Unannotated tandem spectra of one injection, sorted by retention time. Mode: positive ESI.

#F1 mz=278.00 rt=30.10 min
mz  intensity
278.01  959
276.17  1000
274.87  262

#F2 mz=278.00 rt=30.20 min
mz  intensity
278.25  642
277.86  436
276.17  1000
274.87  255

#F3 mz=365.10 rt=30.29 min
mz  intensity
365.24  1000
363.39  134
363.12  172

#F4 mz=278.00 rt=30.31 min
mz  intensity
278.25  423
278.03  1000
276.09  503

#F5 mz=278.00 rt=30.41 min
mz  intensity
278.22  213
278.01  1000
276.11  327

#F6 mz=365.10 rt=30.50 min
mz  intensity
365.36  50
365.04  397
363.22  1000

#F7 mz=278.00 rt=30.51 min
mz  intensity
278.39  91
278.24  299
278.06  1000
276.06  160

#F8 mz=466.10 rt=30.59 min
mz  intensity
466.15  280
465.27  1000

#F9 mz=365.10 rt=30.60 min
mz  intensity
365.29  105
365.08  275
363.22  1000

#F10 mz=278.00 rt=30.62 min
mz  intensity
278.38  212
278.11  1000
276.17  267
273.93  109

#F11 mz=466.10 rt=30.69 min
mz  intensity
464.22  1000

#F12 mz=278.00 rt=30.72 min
mz  intensity
278.39  90
278.18  1000
276.43  79
276.18  643
275.59  234
273.93  204

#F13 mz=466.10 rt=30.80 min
mz  intensity
464.15  1000

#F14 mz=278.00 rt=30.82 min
mz  intensity
278.17  1000
276.43  52
276.16  384
275.59  139

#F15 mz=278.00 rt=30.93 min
mz  intensity
278.13  1000
276.17  347

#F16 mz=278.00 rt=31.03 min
mz  intensity
278.12  1000
276.44  159
276.11  658

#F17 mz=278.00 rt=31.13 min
mz  intensity
278.20  530
277.90  100
276.50  186
276.09  1000

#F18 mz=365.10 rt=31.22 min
mz  intensity
365.20  781
363.12  1000

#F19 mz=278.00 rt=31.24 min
mz  intensity
278.18  1000
276.14  946

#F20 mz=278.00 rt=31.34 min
mz  intensity
278.16  1000
276.17  799

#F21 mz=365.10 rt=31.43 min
mz  intensity
365.13  1000
363.12  120

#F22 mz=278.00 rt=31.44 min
mz  intensity
278.29  191
277.93  1000
276.50  208
276.21  343

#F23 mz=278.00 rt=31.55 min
mz  intensity
278.31  101
278.03  1000
276.22  223

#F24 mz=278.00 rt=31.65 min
mz  intensity
278.06  1000
276.05  102

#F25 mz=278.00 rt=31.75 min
mz  intensity
278.21  1000
276.23  311

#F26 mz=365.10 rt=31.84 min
mz  intensity
365.20  1000
363.20  502

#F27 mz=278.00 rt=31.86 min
mz  intensity
278.23  1000
277.87  195
276.24  231
275.96  85

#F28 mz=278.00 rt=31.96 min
mz  intensity
278.20  1000
277.87  197
276.12  343
273.98  189

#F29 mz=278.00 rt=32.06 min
mz  intensity
278.19  1000
276.15  460
273.93  194

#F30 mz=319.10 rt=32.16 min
mz  intensity
319.36  320
319.16  1000
317.18  240

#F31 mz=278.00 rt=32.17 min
mz  intensity
278.39  51
278.27  170
278.08  1000
276.13  549
273.84  127

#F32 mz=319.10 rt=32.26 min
mz  intensity
319.37  242
319.16  1000
317.20  86

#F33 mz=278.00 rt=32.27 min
mz  intensity
278.35  282
278.06  1000
276.36  167
276.11  391

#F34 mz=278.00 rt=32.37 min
mz  intensity
278.26  1000
276.36  188
276.17  279

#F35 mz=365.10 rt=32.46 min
mz  intensity
365.43  154
365.10  296
363.12  1000

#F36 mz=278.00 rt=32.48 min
mz  intensity
278.21  1000
276.15  636

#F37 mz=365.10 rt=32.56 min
mz  intensity
365.29  718
365.09  707
363.10  1000

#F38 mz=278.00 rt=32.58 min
mz  intensity
278.16  1000
276.25  814
275.77  263

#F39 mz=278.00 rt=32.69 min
mz  intensity
278.18  1000
276.26  668
275.96  629

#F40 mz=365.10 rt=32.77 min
mz  intensity
365.19  1000
363.30  220

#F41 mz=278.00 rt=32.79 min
mz  intensity
278.19  423
278.01  1000
276.22  339
275.97  483

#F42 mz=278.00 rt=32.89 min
mz  intensity
278.45  13
278.20  29
278.00  343
277.17  1000

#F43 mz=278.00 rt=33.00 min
mz  intensity
278.31  518
278.00  1000
276.16  498
275.92  62

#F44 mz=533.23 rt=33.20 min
mz  intensity
516.33  468
515.43  638
497.20  589
459.09  1000
385.12  630
327.10  461
311.14  676
269.12  457
255.05  640
196.98  523

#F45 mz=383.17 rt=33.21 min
mz  intensity
383.52  187
383.19  1000
365.15  543
359.42  430
295.18  279
209.07  134
179.07  202
165.07  152
163.17  148
131.45  133

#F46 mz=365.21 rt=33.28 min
mz  intensity
346.07  337
301.20  318
281.48  126
281.08  1000
277.59  48
277.20  446
247.92  45
216.46  103
216.07  855
173.07  145

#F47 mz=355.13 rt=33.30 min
mz  intensity
355.22  71
332.64  36
332.30  161
331.69  176
331.32  1000
314.19  40
313.66  38
313.29  223
295.22  78
111.49  28

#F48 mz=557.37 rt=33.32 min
mz  intensity
539.58  431
539.28  1000
538.32  409
483.18  426
397.18  531
329.20  413
297.11  430
295.10  930
267.08  409
237.08  714

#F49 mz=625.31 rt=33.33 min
mz  intensity
607.30  403
552.22  350
551.28  1000
477.14  366
417.24  479
345.13  556
337.04  375
285.04  386
271.12  507
251.03  394

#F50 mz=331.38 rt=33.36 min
mz  intensity
331.67  194
331.30  1000
313.67  31
313.30  137
296.44  13
295.28  41
269.07  21
245.20  25
147.32  15
111.27  14

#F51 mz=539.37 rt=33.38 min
mz  intensity
521.33  346
520.83  125
491.07  400
476.07  154
415.44  134
314.86  94
314.44  1000
293.32  102
225.07  74
175.44  174

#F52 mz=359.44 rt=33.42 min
mz  intensity
359.71  193
359.34  1000
341.13  53
332.60  19
331.30  108
329.30  20
323.31  28
312.99  18
311.33  30
295.20  30

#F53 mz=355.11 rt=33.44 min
mz  intensity
355.20  57
336.24  33
332.64  32
332.30  164
331.67  177
331.28  1000
314.29  29
313.30  120
296.33  51
295.30  105

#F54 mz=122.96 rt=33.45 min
mz  intensity
123.27  1000
95.95  1

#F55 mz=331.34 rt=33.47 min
mz  intensity
331.61  163
331.28  1000
314.81  23
313.38  101
295.32  103
293.32  61
126.11  15
125.69  128
77.67  19

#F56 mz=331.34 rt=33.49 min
mz  intensity
331.71  114
331.31  1000
313.67  12
313.27  102
296.32  34
129.32  17

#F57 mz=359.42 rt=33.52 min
mz  intensity
359.42  1000
341.07  105
332.19  118
331.32  131
330.49  50
330.09  141
297.19  75
284.07  168
240.94  73
183.32  64

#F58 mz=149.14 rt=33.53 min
mz  intensity
149.47  105
149.05  1000
131.07  54
121.20  98
107.82  69

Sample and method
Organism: Heteropterys umbellata
Mass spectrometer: Amazon SL (Bruker Daltonics amaZon series)
Run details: extract: 80% ethanol; material: stem bark; method: LC-MS/MS MRM positive mode, ion trap
Title: Quantification and validation (MRM) of analysis - compounds isolated from Heteropterys umbellata (Malpighiaceae)
Tags: Malpighiaceae, Plants, Heteropterys umbellata, Quantification, MRM
